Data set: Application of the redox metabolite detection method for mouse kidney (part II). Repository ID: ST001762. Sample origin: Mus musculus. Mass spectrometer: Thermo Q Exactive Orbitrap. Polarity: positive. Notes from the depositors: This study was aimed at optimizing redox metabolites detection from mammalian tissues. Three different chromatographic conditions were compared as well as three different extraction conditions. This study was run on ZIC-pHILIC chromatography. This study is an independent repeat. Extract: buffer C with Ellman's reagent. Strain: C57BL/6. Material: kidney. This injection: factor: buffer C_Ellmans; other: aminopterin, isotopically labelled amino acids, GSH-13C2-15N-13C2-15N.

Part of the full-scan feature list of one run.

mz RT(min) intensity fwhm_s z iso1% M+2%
288.155 11.13 1.7e5 15 - - -
483.183 11.13 1.6e5 15 - - -
616.052 11.13 1.5e5 13 - - -
506.007 11.13 1.4e5 15 - - -
246.145 11.13 1.3e5 28 - - -
721.171 11.13 1.0e5 11 - - -
505.085 11.13 8.2e4 9 - - -
402.077 11.13 7.8e4 13 - - -
160.120 11.13 5.9e4 17 - - -
104.100 11.13 5.7e4 15 - - -
152.056 11.17 5.9e5 17 - - -
309.165 11.17 5.1e5 28 - - -
727.124 11.17 2.8e5 11 1 31 -
442.043 11.17 1.8e5 17 - - -
538.084 11.17 1.6e5 13 - - -
408.029 11.17 1.5e5 17 - - -
749.105 11.17 1.3e5 9 - - -
290.146 11.17 1.1e5 13 - - -
464.025 11.17 1.1e5 9 - - -
182.081 11.17 1.0e5 13 - - -
715.220 11.17 9.7e4 9 - - -
208.045 11.17 8.5e4 144 - - -
192.138 11.17 7.7e4 107 - - -
117.091 11.17 7.6e4 17 - - -
327.079 11.17 6.4e4 9 - - -
317.149 11.17 5.5e4 26 - - -
278.154 11.17 5.4e4 9 - - -
104.103 11.21 6.7e5 17 - - -
334.124 11.21 6.5e5 15 - - -
347.167 11.21 2.0e5 13 - - -
307.150 11.21 1.8e5 19 - - -
139.018 11.21 1.1e5 490 - - -
375.115 11.21 9.9e4 13 - - -
271.105 11.21 9.0e4 15 - - -
247.165 11.21 8.7e4 15 - - -
232.170 11.21 4.8e4 11 - - -
97.991 11.24 3.1e5 598 - - -
104.135 11.24 2.8e5 28 - - -
123.040 11.24 2.6e5 565 - - -
373.047 11.24 2.1e5 13 - - -
348.140 11.24 1.6e5 15 - - -
104.100 11.24 1.5e5 22 - - -
243.026 11.24 1.5e5 17 - - -
104.078 11.24 1.4e5 24 - - -
140.995 11.24 1.4e5 15 - - -
402.021 11.24 1.2e5 17 - - -
401.119 11.24 1.2e5 13 - - -
130.086 11.24 9.8e4 61 - - -
353.121 11.24 9.7e4 9 - - -
82.675 11.24 8.9e4 11 - - -
234.144 11.24 8.7e4 13 - - -
84.044 11.24 8.5e4 9 - - -
206.158 11.24 7.9e4 9 - - -
82.674 11.24 6.2e4 9 - - -
261.121 11.24 5.1e4 11 - - -
187.000 11.28 5.3e5 20 - - -
766.065 11.28 3.4e5 15 1 26 -
283.019 11.28 3.1e5 15 - - -
208.982 11.28 2.0e5 15 - - -
225.016 11.28 1.9e5 13 - - -
746.386 11.28 1.7e5 26 - - -
392.166 11.28 1.4e5 22 - - -
148.114 11.28 1.2e5 26 - - -
104.114 11.28 1.1e5 22 - - -
127.039 11.28 1.1e5 15 - - -
230.964 11.28 1.1e5 20 - - -
259.140 11.28 9.2e4 9 - - -
250.188 11.28 5.5e4 11 - - -
261.037 11.31 3.2e5 30 - - -
320.109 11.31 2.9e5 17 - - -
483.015 11.31 2.7e5 15 - - -
746.218 11.31 1.9e5 8 3 91 -
278.063 11.31 1.8e5 15 - - -
261.156 11.31 1.4e5 17 - - -
352.117 11.31 1.4e5 13 - - -
746.468 11.31 1.3e5 21 - - -
235.129 11.31 1.2e5 20 - - -
342.091 11.31 1.2e5 15 - - -
485.010 11.31 1.1e5 13 - - -
606.132 11.31 1.1e5 11 - - -
135.080 11.31 1.0e5 24 - - -
325.160 11.31 8.0e4 19 - - -
120.089 11.31 8.0e4 50 - - -
335.135 11.31 7.9e4 22 - - -
136.931 11.31 6.7e4 9 - - -
227.100 11.31 6.6e4 11 - - -
140.126 11.31 6.3e4 13 - - -
116.107 11.31 6.1e4 35 - - -
304.161 11.31 5.8e4 9 - - -
205.155 11.35 5.9e5 17 - - -
104.079 11.35 2.4e5 19 - - -
385.208 11.35 2.1e5 13 - - -
399.224 11.35 1.6e5 13 - - -
277.087 11.35 1.5e5 11 - - -
106.114 11.35 1.3e5 28 - - -
260.197 11.35 8.1e4 17 - - -
471.059 11.35 7.6e4 11 - - -
306.129 11.35 6.9e4 15 - - -
431.102 11.35 6.6e4 9 - - -
313.064 11.35 6.4e4 9 - - -
